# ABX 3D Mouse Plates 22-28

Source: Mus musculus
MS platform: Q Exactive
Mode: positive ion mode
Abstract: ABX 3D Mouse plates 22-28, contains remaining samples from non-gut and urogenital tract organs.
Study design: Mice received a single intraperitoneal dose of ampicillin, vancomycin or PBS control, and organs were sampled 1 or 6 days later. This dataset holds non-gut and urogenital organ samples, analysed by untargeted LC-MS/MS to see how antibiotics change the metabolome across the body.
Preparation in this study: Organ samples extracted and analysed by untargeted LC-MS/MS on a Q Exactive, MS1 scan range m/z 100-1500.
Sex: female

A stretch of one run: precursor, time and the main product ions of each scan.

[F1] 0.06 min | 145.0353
      m/z      相対強度
  62.9295        32
  78.9972        14
  84.9598       123
  97.0075        46
 104.0089        43
 118.9674        24
 121.9663       145
 122.0193      1000
 126.9557        30
 145.0356        29

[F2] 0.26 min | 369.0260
      m/z      相対強度
  86.0965       101
 146.9818       106
 151.9829        62
 162.9558       235
 169.9861       115
 201.9333        65
 203.9318        92
 206.0557       198
 222.0295      1000
 241.0313        70

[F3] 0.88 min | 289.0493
      m/z      相対強度
  56.9654        61
  72.0687        32
  84.9597        55
  92.0647        36
 112.9403        38
 174.0224       154
 215.0508        56
 243.0460        47
 261.0548      1000
 279.0645       302

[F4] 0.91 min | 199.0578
      m/z      相対強度
  74.0967      1000
  83.0860        61
 100.0759       254
 176.9808       412
 199.0589        87

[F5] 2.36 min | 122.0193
      m/z      相対強度
  60.9870        34
  78.9973        52
  80.9452        32
  97.0077       195
  99.0036        51
 100.0243        26
 104.0088        51
 116.9662        43
 120.0237        15
 122.0193      1000

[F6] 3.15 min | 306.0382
      m/z      相対強度
  62.9821       107
  78.9591        29
 116.9924       254
 134.9848        24
 217.9860        45
 306.0380      1000

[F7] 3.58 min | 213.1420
      m/z      相対強度
  84.9596        19
  88.0759        17
 129.0479       239
 131.0273        56
 145.0428       334
 147.0223        14
 179.1001        75
 195.1316       222
 197.1106       119
 213.1419      1000

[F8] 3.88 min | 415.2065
      m/z      相対強度
  62.9819        24
 121.9595        13
 129.0286        92
 164.1081        16
 353.1687        22
 367.3126        15
 384.7091        16
 397.1958       257
 415.2069      1000

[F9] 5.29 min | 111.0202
      m/z      相対強度
  70.9422       375
  72.9376        40
  77.9991       213
  87.0042       890
  88.0044      1000
  88.9524       110
  89.0021       266
  96.0094        58
  97.0096       372
  98.0074        97

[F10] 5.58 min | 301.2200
      m/z      相対強度
  71.0859       118
  99.0807        92
 131.0854        98
 143.0854        96
 147.0802       154
 157.1014       107
 169.1003        99
 185.1328        99
 187.1118       151
 301.2159      1000

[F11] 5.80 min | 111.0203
      m/z      相対強度
  70.9422       158
  77.9990       126
  78.9991        47
  87.0042       528
  88.0044      1000
  88.9525        52
  89.0020       228
  96.0094        31
  97.0096       370
  98.0072        61

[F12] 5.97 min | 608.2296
      m/z      相対強度
 136.9309        96
 154.9421        76
 172.9521       105
 210.9690        99
 228.9792        68
 367.1958       282
 369.3947        53
 503.1873      1000
 504.1892        78
 583.5964        54

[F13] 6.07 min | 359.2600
      m/z      相対強度
  81.0699       253
 117.0700       381
 131.0857       336
 183.1172       393
 267.2097       566
 308.0250       297
 359.2592      1000

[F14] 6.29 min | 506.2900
      m/z      相対強度
  70.0291        41
  81.0700        32
  88.0395      1000
  95.0857        40
  98.9844        46
 121.1014        27
 155.0106       279
 195.0032       120
 265.2528        90
 313.2728        39

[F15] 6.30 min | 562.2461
      m/z      相対強度
 136.9312       148
 154.9419       144
 172.9529        74
 184.0737       338
 210.9684       207
 228.9790        84
 457.2033       315
 475.2144      1000
 476.2193        57
 532.2385        52

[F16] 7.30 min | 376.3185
      m/z      相対強度
  50.9263        30
 208.8314        39
 235.2886        43
 245.8534        43
 376.3188      1000

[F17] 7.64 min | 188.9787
      m/z      相対強度
 107.0610       520
 148.0870      1000
 156.9706       887
 172.0865       646

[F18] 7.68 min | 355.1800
      m/z      相対強度
  95.0160       268
 132.9959       224
 172.9905       282
 176.9850       438
 187.0059       469
 191.0012      1000
 192.0033       209
 201.0215       281
 205.0174       495
 313.1478       244

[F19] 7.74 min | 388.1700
      m/z      相対強度
 142.9802       456
 172.9909       338
 176.9859       380
 187.0064       311
 191.0009      1000
 192.9969       234
 211.0063       207
 213.0217       281
 217.0170       252
 388.1660       434

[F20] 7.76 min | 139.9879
      m/z      相対強度
  56.9653        12
  57.9353       172
  74.0967        18
  98.9613       107
 116.9720      1000
 126.9672        15
 139.9879        46

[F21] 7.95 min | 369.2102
      m/z      相対強度
  56.9653        39
  62.0866        30
 132.1231        42
 236.2320        39
 238.0441        46
 369.2098      1000

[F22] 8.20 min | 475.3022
      m/z      相対強度
  57.0704       262
 134.9817       192
 251.0466       869
 252.0498        40
 307.1089       816
 308.1116        51
 341.3051       138
 363.1720      1000
 364.1758       119
 419.2349       118

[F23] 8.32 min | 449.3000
      m/z      相対強度
  89.9042        34
  98.9838       263
 155.0106       733
 183.0417      1000
 330.3427        43

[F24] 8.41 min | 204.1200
      m/z      相対強度
  71.9406        22
  72.9374        34
 112.9668       303
 113.9637      1000
 121.9567        17
 122.0714        14
 130.9779        80
 131.9743       307
 146.0714        18
 154.9909       106

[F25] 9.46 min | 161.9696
      m/z      相対強度
 114.0426       831
 131.8766      1000

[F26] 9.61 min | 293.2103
      m/z      相対強度
  53.0616        32
 115.9641       282
 229.9576       102
 293.2113      1000

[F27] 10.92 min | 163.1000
      m/z      相対強度
  85.0156        39
 105.0336       208
 122.0711       180
 163.0978      1000

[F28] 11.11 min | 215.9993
      m/z      相対強度
  87.9770      1000
 173.9882       437

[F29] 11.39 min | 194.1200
      m/z      相対強度
  58.0656       124
 100.1215        71
 135.0437       497
 152.0821        88
 194.1165      1000
